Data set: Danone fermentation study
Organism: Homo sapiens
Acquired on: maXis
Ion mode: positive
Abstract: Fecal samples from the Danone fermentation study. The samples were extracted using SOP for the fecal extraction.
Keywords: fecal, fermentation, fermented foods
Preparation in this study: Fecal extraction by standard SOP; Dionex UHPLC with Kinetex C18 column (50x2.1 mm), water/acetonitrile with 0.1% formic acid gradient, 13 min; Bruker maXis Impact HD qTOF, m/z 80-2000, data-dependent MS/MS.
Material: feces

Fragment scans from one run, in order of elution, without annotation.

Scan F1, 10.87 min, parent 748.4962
<Mz>725.8373 725.5016 726.1707 744.8341 726.4974 745.1688 677.5991 676.5833 724.8356 748.5004 744.5222 744.4766 337.1074 746.8574</Mz>
<height>100 81 55 31 23 19 18 13 12 11 11 9 9 8</height>

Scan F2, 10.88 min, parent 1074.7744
<Mz>1074.7760 795.5475 911.6300 969.6910 853.5969 1072.3044 1073.2507 737.5126 87.0459 563.3734 1066.2678 115.0733 912.6311 1027.7299</Mz>
<height>100 25 24 19 18 18 16 15 15 13 11 11 10 10</height>

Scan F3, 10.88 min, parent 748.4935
<Mz>725.8306 726.1677 725.4991 726.5024 744.5087 744.8408 745.1828 745.5201 726.8404 676.5828 746.6471 748.5001 724.8137 746.5149</Mz>
<height>100 79 78 31 31 20 15 11 9 8 8 7 7 7</height>

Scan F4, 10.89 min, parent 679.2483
<Mz>365.1354 337.1042 366.1408 677.4099 338.1094 367.1445 676.5891 663.4629 283.2615 675.9470 339.1030 495.2626 664.4435 87.0458</Mz>
<height>100 45 29 21 15 4 4 4 3 3 2 2 2 2</height>

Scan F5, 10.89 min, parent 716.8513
<Mz>447.2939 467.3112 247.8297 117.0903 409.2661 389.2516 267.1780 525.8568 101.0974 621.4235 175.1307 505.3281 467.8047 563.3784</Mz>
<height>100 82 79 74 68 68 61 60 52 50 49 48 42 42</height>

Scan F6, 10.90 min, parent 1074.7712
<Mz>1074.7731 737.4956 795.5424 563.3726 911.6227 853.5795 313.2011 854.5931 679.4494 969.6570 1073.2626 796.5540 87.0442 505.3310</Mz>
<height>100 33 27 22 21 19 16 16 15 15 13 13 12 12</height>

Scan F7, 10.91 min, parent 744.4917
<Mz>725.8317 725.5011 726.1647 744.4995 726.4952 742.8303 726.8363 742.4782 742.5204 741.6031 676.5848 725.9050 177.1147 724.9884</Mz>
<height>100 92 89 78 21 17 16 15 10 10 10 10 9 9</height>

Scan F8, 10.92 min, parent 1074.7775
<Mz>1074.7727 737.4982 680.4620 795.5463 563.3742 447.2948 911.6277 621.4241 853.5956 969.6676 505.3302 679.4564 115.0737 1027.6990</Mz>
<height>100 35 29 24 23 18 18 18 17 17 17 17 16 14</height>

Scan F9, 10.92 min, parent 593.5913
<Mz>310.3106 593.5988 311.3085 327.3305 309.3276 591.3890 328.3365 590.3697 590.4139 337.0956 365.1370 191.0364 309.2893 340.3715</Mz>
<height>100 51 21 19 11 6 6 5 5 4 4 4 4 4</height>

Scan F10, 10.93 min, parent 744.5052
<Mz>744.5016 725.8316 725.4995 726.1650 742.8297 742.5120 726.5039 87.0431 676.5913 743.0021 726.8369 115.0788 737.4954 315.2008</Mz>
<height>100 81 72 62 23 17 16 12 10 7 7 7 7 7</height>

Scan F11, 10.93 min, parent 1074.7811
<Mz>1074.7775 911.6273 737.4960 563.3766 1073.2651 621.4232 796.5520 795.5406 853.5787 115.0738 679.4653 505.3369 969.6791 117.0939</Mz>
<height>100 45 41 37 29 29 28 26 25 25 25 24 23 18</height>

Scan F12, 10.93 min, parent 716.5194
<Mz>117.0897 186.1232 467.3104 438.2862 447.2934 305.8729 380.2457 409.2639 99.0799 215.1468 621.4156 247.8277 267.1765 525.3511</Mz>
<height>100 92 89 85 81 80 79 77 69 66 66 63 62 62</height>

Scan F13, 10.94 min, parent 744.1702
<Mz>725.5032 725.8349 744.1663 726.1667 742.5216 726.5115 203.1302 741.1751 389.2585 741.4922 87.0466 337.0908 99.0804 200.1263</Mz>
<height>100 97 90 35 34 12 11 11 9 9 7 7 6 6</height>

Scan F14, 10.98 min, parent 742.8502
<Mz>725.4942 742.8466 725.8312 740.8527 87.0450 117.0892 739.5056 726.1591 417.2510 698.5664 233.1733 739.5929 739.8232 726.5093</Mz>
<height>100 64 56 39 32 25 22 20 17 16 16 15 15 14</height>

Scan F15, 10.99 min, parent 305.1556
<Mz>305.1588 212.2364 303.1356 113.0606 213.2377 261.1203 219.0622 249.1411 303.3623 303.1046 303.1771 133.9878 106.9660 238.0526</Mz>
<height>100 11 3 3 2 2 2 2 2 2 2 2 2 2</height>

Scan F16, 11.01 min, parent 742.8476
<Mz>742.8443 725.4932 725.8356 726.1561 677.4453 87.0417 81.0308 726.4930 101.0927 229.1413 739.4879 261.1668 345.2338 561.3641</Mz>
<height>100 91 41 33 22 22 18 16 15 14 14 14 13 12</height>

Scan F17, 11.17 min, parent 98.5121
<Mz>87.0045 96.0101 97.0078 77.9982 90.9472 80.9728 96.1165 86.0083 87.0814 74.9515 87.1067</Mz>
<height>100 78 40 19 10 9 6 6 6 6 3</height>

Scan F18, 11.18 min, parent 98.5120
<Mz>96.0091 87.0040 97.0040 88.0072 90.9498 86.0065 95.9857 90.9346</Mz>
<height>100 81 15 7 7 4 4 3</height>

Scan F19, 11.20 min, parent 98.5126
<Mz>87.0050 96.0104 97.0087 90.9466 77.9982 80.9761 82.9954 88.0026 88.9534 95.0122</Mz>
<height>100 81 19 10 7 7 5 5 4 4</height>

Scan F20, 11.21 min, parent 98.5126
<Mz>96.0099 87.0042 97.0096 88.0056 90.9490 80.9732 95.0096 77.9974 91.9495</Mz>
<height>100 69 15 7 7 6 4 3 2</height>

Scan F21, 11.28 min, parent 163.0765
<Mz>163.0760 105.0321 113.9679 144.0630 100.9479 141.9552 143.0238 84.9578 136.0488 118.9748 119.0505 159.9694 139.9784 116.9702</Mz>
<height>100 71 7 6 6 6 5 5 5 5 5 4 4 3</height>

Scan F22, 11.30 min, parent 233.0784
<Mz>233.0761 211.9381 209.9460 217.0203 105.0319 170.9135 193.9279 206.9115 188.9259 162.8973 215.0213 215.9450 180.8712 95.0455</Mz>
<height>100 32 18 17 12 11 11 9 9 9 9 8 8 7</height>

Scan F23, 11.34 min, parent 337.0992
<Mz>330.8456 312.8388 314.8775 232.8693 250.8845 98.9852 268.8907 105.0328 315.8622 116.9987 278.3315 293.3472 329.8358 280.0323</Mz>
<height>100 47 42 37 32 26 23 16 13 12 12 12 12 12</height>

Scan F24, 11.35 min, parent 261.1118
<Mz>236.9408 154.9380 216.9571 180.9986 192.9733 199.0435 177.9547 214.9081 204.9428 219.0629 222.9490 237.0011 237.9366 256.9364</Mz>
<height>100 85 71 68 68 59 56 56 51 49 49 44 41 41</height>

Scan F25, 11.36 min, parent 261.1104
<Mz>261.1113 196.9183 238.0902 155.9729 105.0313 237.9007 213.9393 231.9195 244.9739 197.1330 258.2549 195.9758 183.0976 237.9469</Mz>
<height>100 11 10 9 8 8 7 7 6 6 6 5 5 5</height>

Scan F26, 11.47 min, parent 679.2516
<Mz>365.1346 337.1051 366.1455 105.0331 546.0154 366.1120 482.8835 638.7426 402.7826 338.0976 555.8671 654.7486 474.6638 460.8368</Mz>
<height>100 40 14 14 11 10 9 9 8 8 7 7 6 6</height>

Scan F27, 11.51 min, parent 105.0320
<Mz>105.0340 95.0496 77.0374 88.0151 78.0423</Mz>
<height>100 18 11 9 4</height>

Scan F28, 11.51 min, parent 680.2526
<Mz>365.1350 337.1024 366.1450 338.1065 429.0508 337.0414 339.3369 535.9042 598.4435 404.7747 404.8318 367.1491 563.0492 339.1048</Mz>
<height>100 27 21 11 9 9 9 8 7 6 6 6 6 6</height>

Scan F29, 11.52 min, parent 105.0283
<Mz>77.0394 95.0455 96.0536</Mz>
<height>100 50 32</height>

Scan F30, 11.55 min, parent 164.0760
<Mz>105.0341 106.0354 139.9781 77.0343 118.9406 136.9520 147.9463 160.0280 104.9500</Mz>
<height>100 12 9 9 8 6 6 6 5</height>

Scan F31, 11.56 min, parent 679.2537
<Mz>365.1364 337.1064 366.1408 338.1097 164.0793 163.0745 590.9638 652.5236 538.2947 366.0823 394.7480 602.6893 641.6747 438.8979</Mz>
<height>100 61 19 10 9 8 6 6 6 5 5 5 5 4</height>

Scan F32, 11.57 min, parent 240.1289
<Mz>163.0739 105.0334 178.9480 117.0911 160.9371 207.0237 211.9376 203.9155 119.0936 196.9323 215.9357 168.9989 233.9388 153.9122</Mz>
<height>100 59 14 13 12 11 10 10 6 6 5 5 5 5</height>

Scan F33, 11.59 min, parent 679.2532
<Mz>365.1377 337.1028 366.1458 338.1058 365.0875 537.1335 105.0323 604.0146 467.0208 367.1516 574.7434 544.3820 261.0981 284.8586</Mz>
<height>100 50 17 12 9 7 6 6 6 4 4 4 4 4</height>

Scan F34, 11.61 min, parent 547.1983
<Mz>337.1028 338.1103 233.0790 526.9975 339.1009 496.7343 436.8850 229.9202 522.1439 294.9907 105.0342 324.8421 442.9324 479.7000</Mz>
<height>100 33 12 6 6 6 5 5 5 4 4 4 4 4</height>

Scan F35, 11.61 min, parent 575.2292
<Mz>337.0996 365.1342 261.1100 233.0841 338.1010 334.0930 366.1396 150.0593 530.3397 238.9910 289.1328 337.0511 522.8011 338.7524</Mz>
<height>100 89 48 21 15 13 12 10 10 9 9 9 9 8</height>

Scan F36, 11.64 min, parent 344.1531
<Mz>163.0748 105.0328 164.0789 291.8879 106.0364 309.8940 149.0637 227.8871 276.8986 270.0862 292.9729 330.8381 176.9426 244.9392</Mz>
<height>100 29 23 6 5 4 3 3 3 3 3 3 3 3</height>

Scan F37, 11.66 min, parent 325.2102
<Mz>250.8736 296.8732 303.3548 179.0060 318.8718 260.9080 188.9252 190.8484 197.0134 278.8595 300.8718 246.9872 251.0798 260.8516</Mz>
<height>100 100 100 91 81 72 69 69 69 66 66 63 63 63</height>

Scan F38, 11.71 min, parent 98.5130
<Mz>77.9998 96.0091</Mz>
<height>100 51</height>

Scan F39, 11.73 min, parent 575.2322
<Mz>337.1044 365.1337 261.1085 338.1068 366.1419 432.8313 233.0877 462.9099 542.7230 226.0103 546.4277 491.8376 335.2121 480.0769</Mz>
<height>100 90 63 16 9 7 6 6 6 6 6 6 5 5</height>

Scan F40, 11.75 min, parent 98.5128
<Mz>87.0042 96.0102 95.9954 80.9736</Mz>
<height>100 86 29 13</height>

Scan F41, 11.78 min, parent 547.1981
<Mz>337.1042 338.1077 233.0789 493.5830 105.0330 337.2059 337.0340 495.2685 526.0950 375.2848 519.2118 149.0582 481.6602 462.2438</Mz>
<height>100 19 17 3 3 3 2 2 2 2 2 2 2 2</height>

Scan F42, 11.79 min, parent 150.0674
<Mz>105.0332 150.0643 128.0053 106.0434 97.1022 135.9599 95.0491 107.0380 77.0388 126.9712 77.0252</Mz>
<height>100 96 8 6 6 6 5 5 4 4 4</height>

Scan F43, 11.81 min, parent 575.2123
<Mz>337.1070 365.1419 261.1086 366.1367 338.1163 337.0569 233.0799 149.0612 105.0333 262.1176 392.9146 479.8038 420.7530 522.7439</Mz>
<height>100 72 47 36 23 17 16 14 14 14 14 13 11 10</height>

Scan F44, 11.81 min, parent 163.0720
<Mz>163.0747 105.0342 116.9757 117.9792 106.0379 107.0393 145.0175 77.0379 119.9648 139.9770 155.1051 102.9684</Mz>
<height>100 91 13 8 7 7 6 6 6 5 5 5</height>

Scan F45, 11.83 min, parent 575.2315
<Mz>337.0997 261.1080 365.1343 338.1092 366.1415 233.0799 261.0660 428.7319 519.6797 473.7362 149.0614 259.0894 265.0103 540.6736</Mz>
<height>100 47 37 16 13 6 5 5 5 5 5 5 5 4</height>

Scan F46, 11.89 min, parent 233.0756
<Mz>233.0786 105.0329 197.0163 179.0009 215.0253 214.9833 200.9351 204.9250 204.9960 192.9462 206.0229 212.9677 215.1087 169.1006</Mz>
<height>100 12 3 3 3 2 2 2 2 1 1 1 1 1</height>

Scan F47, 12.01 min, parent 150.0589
<Mz>105.0327 150.0623 106.0367 107.0082</Mz>
<height>100 42 8 5</height>

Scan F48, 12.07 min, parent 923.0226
<Mz>923.0098 789.9907 677.9807 565.9589 247.9329 321.9279 790.9910 433.9482 453.9424 229.9205 545.9692 678.9694 299.9294 246.9223</Mz>
<height>100 49 28 13 12 10 9 8 8 6 5 5 5 5</height>

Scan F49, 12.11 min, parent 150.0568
<Mz>105.0341 144.9830 146.0343 132.0012 114.9536 139.0642</Mz>
<height>100 13 8 7 7 6</height>

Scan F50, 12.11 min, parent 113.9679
<Mz>90.9468 108.9580 100.9434 89.9512 74.9384 99.0033 95.9726</Mz>
<height>100 54 32 10 8 8 7</height>

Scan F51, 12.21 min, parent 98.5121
<Mz>87.0017 96.0114 95.9805</Mz>
<height>100 95 29</height>

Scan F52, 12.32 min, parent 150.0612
<Mz>150.0632 105.0327 106.0361 95.0484 91.0440 77.0363 122.0133 144.9608 126.9735 146.0285 132.0015</Mz>
<height>100 59 19 13 12 11 9 8 7 6 6</height>

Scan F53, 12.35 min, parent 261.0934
<Mz>105.0311 230.0737 91.0545 248.8771 258.9763 130.9748 172.9184 176.9457 259.0180 171.9237 148.9744 215.0213 251.7404 254.9711</Mz>
<height>100 59 48 39 39 38 35 32 32 29 27 26 24 24</height>

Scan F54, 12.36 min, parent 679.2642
<Mz>365.1351 337.1048 366.1381 338.1130 367.1458 365.0732 535.0118 335.2677 484.0149 541.6317 364.9731 438.8066 562.3746 337.0502</Mz>
<height>100 35 19 12 12 5 4 4 4 4 4 4 3 3</height>

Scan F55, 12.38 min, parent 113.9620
<Mz>90.9473 113.9640 100.9424 91.9482 90.9729 83.9292 108.9563 85.0663</Mz>
<height>100 96 41 13 12 8 8 8</height>

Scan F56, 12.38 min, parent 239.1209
<Mz>163.0729 105.0336 195.0157 164.0795 211.9363 193.0902 168.9953 186.9384 95.0482 155.9753 193.9263 178.9466 229.9466 206.9327</Mz>
<height>100 59 17 11 9 9 9 9 8 8 7 6 6 6</height>

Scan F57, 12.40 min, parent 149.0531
<Mz>105.0333 122.0191 95.0490 77.0378 110.0072 140.9474 147.1116</Mz>
<height>100 7 6 5 5 5 4</height>

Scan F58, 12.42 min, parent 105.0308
<Mz>105.0339 77.0387 95.0498 96.0551</Mz>
<height>100 13 11 5</height>

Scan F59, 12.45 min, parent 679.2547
<Mz>365.1352 337.1049 366.1380 338.1070 367.1341 337.1490 323.0587 343.0532 163.0768 340.1943 480.9221 551.7996 668.3912 485.8443</Mz>
<height>100 55 21 11 7 4 3 3 3 3 3 3 3 3</height>

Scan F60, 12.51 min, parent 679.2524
<Mz>365.1358 337.1040 366.1380 367.1335 338.1082 524.2780 339.0144 637.5403 364.8283 579.0161 606.5833 583.6344 467.0261 339.1235</Mz>
<height>100 51 28 13 11 4 4 4 4 4 4 4 3 3</height>
